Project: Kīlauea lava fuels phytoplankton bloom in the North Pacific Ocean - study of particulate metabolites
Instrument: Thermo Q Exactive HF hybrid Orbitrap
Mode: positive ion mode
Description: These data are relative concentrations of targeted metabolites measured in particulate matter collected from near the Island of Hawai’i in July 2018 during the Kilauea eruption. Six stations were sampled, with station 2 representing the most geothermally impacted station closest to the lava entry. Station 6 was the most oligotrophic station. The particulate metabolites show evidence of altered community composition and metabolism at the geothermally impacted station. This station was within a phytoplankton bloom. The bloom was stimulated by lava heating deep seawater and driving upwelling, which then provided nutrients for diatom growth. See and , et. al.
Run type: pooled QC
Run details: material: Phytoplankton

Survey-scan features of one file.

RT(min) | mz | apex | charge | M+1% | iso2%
10.88 | 144.9936 | 5.4e4 | - | - | -
10.88 | 214.1103 | 3.9e4 | - | - | -
10.89 | 156.9906 | 1.6e5 | - | - | -
10.89 | 188.5634 | 1.5e5 | - | - | -
10.90 | 199.9880 | 5.0e5 | - | - | -
10.90 | 94.5461 | 1.2e5 | - | - | -
10.90 | 95.0496 | 1.1e5 | - | - | -
10.92 | 344.8096 | 3.4e4 | - | - | -
10.93 | 101.7687 | 3.5e4 | - | - | -
10.93 | 102.3008 | 3.3e4 | - | - | -
10.93 | 111.5217 | 3.3e4 | - | - | -
10.93 | 95.0496 | 1.2e5 | - | - | -
10.93 | 233.1901 | 3.1e4 | - | - | -
10.94 | 232.1697 | 6.2e4 | - | - | -
10.94 | 199.9880 | 5.2e5 | - | - | -
10.94 | 94.5461 | 1.1e5 | - | - | -
10.94 | 222.6007 | 5.7e4 | - | - | -
10.95 | 111.5379 | 4.1e4 | - | - | -
10.95 | 121.0286 | 5.3e4 | - | - | -
10.96 | 351.0994 | 3.8e4 | - | - | -
10.96 | 91.0548 | 6.7e5 | 1 | 8 | -
10.96 | 190.0499 | 2.8e5 | 1 | 12 | -
10.96 | 205.0860 | 2.1e5 | 1 | 13 | -
10.96 | 343.0966 | 6.8e4 | - | - | -
10.96 | 397.0960 | 5.2e4 | - | - | -
10.96 | 330.1700 | 4.0e4 | - | - | -
10.97 | 358.2014 | 3.0e5 | 1 | 20 | -
10.97 | 335.1254 | 2.4e5 | 1 | 25 | -
10.97 | 188.5634 | 1.6e5 | - | - | -
10.97 | 102.0275 | 8.3e4 | - | - | -
10.97 | 144.9706 | 5.5e4 | - | - | -
10.97 | 217.0754 | 4.3e4 | - | - | -
10.97 | 132.0809 | 3.8e4 | - | - | -
10.97 | 139.0059 | 3.6e4 | - | - | -
10.98 | 438.3792 | 3.8e4 | - | - | -
10.98 | 209.0767 | 7.7e4 | - | - | -
10.98 | 222.5989 | 5.0e4 | - | - | -
10.99 | 102.0416 | 6.2e4 | - | - | -
10.99 | 122.5567 | 4.2e4 | - | - | -
10.99 | 111.0206 | 4.7e5 | - | - | -
10.99 | 131.0351 | 5.7e4 | - | - | -
10.99 | 394.3528 | 3.8e4 | - | - | -
11.00 | 199.9880 | 5.1e5 | 1 | 6 | -
11.00 | 94.5466 | 9.7e4 | - | - | -
11.00 | 328.8371 | 6.4e4 | - | - | -
11.00 | 111.5220 | 4.4e4 | - | - | -
11.00 | 293.9304 | 3.2e4 | - | - | -
11.00 | 377.3262 | 3.2e4 | - | - | -
11.01 | 519.2198 | 5.6e4 | - | - | -
11.01 | 355.2819 | 5.5e4 | - | - | -
11.01 | 190.0582 | 3.8e4 | - | - | -
11.01 | 183.9885 | 3.3e4 | - | - | -
11.01 | 350.3266 | 4.4e4 | - | - | -
11.01 | 180.0219 | 3.5e4 | - | - | -
11.03 | 554.2569 | 5.2e4 | - | - | -
11.04 | 156.9906 | 1.7e5 | - | - | -
11.04 | 102.0917 | 9.5e4 | - | - | -
11.05 | 102.0276 | 5.9e4 | - | - | -
11.05 | 95.0496 | 1.2e5 | - | - | -
11.05 | 99.0142 | 3.6e4 | - | - | -
11.06 | 188.5634 | 2.0e5 | - | - | -
11.07 | 330.3367 | 1.4e5 | 1 | 29 | -
11.07 | 209.0768 | 7.6e4 | - | - | -
11.07 | 131.0350 | 3.3e4 | - | - | -
11.09 | 102.0917 | 9.0e4 | - | - | -
11.10 | 111.0206 | 4.9e5 | - | - | -
11.10 | 95.0496 | 1.2e5 | - | - | -
11.10 | 111.5380 | 4.3e4 | - | - | -
11.10 | 183.9883 | 3.1e4 | - | - | -
11.12 | 188.5633 | 1.7e5 | - | - | -
11.12 | 94.5470 | 8.7e4 | - | - | -
11.12 | 131.0350 | 4.2e4 | - | - | -
11.13 | 103.9559 | 2.3e5 | - | - | -
11.13 | 111.5377 | 3.5e4 | - | - | -
11.13 | 156.9907 | 1.6e5 | - | - | -
11.15 | 188.5634 | 1.6e5 | - | - | -
11.15 | 195.0317 | 5.3e4 | - | - | -
11.15 | 311.9048 | 4.8e4 | - | - | -
11.15 | 218.1571 | 3.9e4 | - | - | -
11.15 | 199.9880 | 5.0e5 | 1 | 6 | -
11.15 | 95.0496 | 1.0e5 | - | - | -
11.16 | 94.5459 | 1.1e5 | - | - | -
11.16 | 102.0273 | 6.7e4 | - | - | -
11.17 | 156.9907 | 1.6e5 | - | - | -
11.17 | 342.8123 | 6.4e4 | - | - | -
11.17 | 124.0413 | 5.4e4 | - | - | -
11.18 | 123.5453 | 1.5e5 | - | - | -
11.18 | 309.9079 | 1.2e5 | - | - | -
11.18 | 102.0917 | 8.7e4 | - | - | -
11.18 | 111.0236 | 3.3e4 | - | - | -
11.20 | 222.6013 | 4.3e4 | - | - | -
11.20 | 199.9880 | 4.6e5 | 1 | 7 | -
11.21 | 102.0412 | 7.6e4 | - | - | -
11.21 | 124.0413 | 5.6e4 | - | - | -
11.21 | 122.5571 | 5.1e4 | - | - | -
11.21 | 102.0917 | 9.8e4 | - | - | -
11.21 | 222.5990 | 5.4e4 | - | - | -
11.21 | 237.0201 | 3.2e4 | - | - | -
11.22 | 209.0767 | 7.1e4 | - | - | -
11.22 | 181.0415 | 3.5e4 | - | - | -
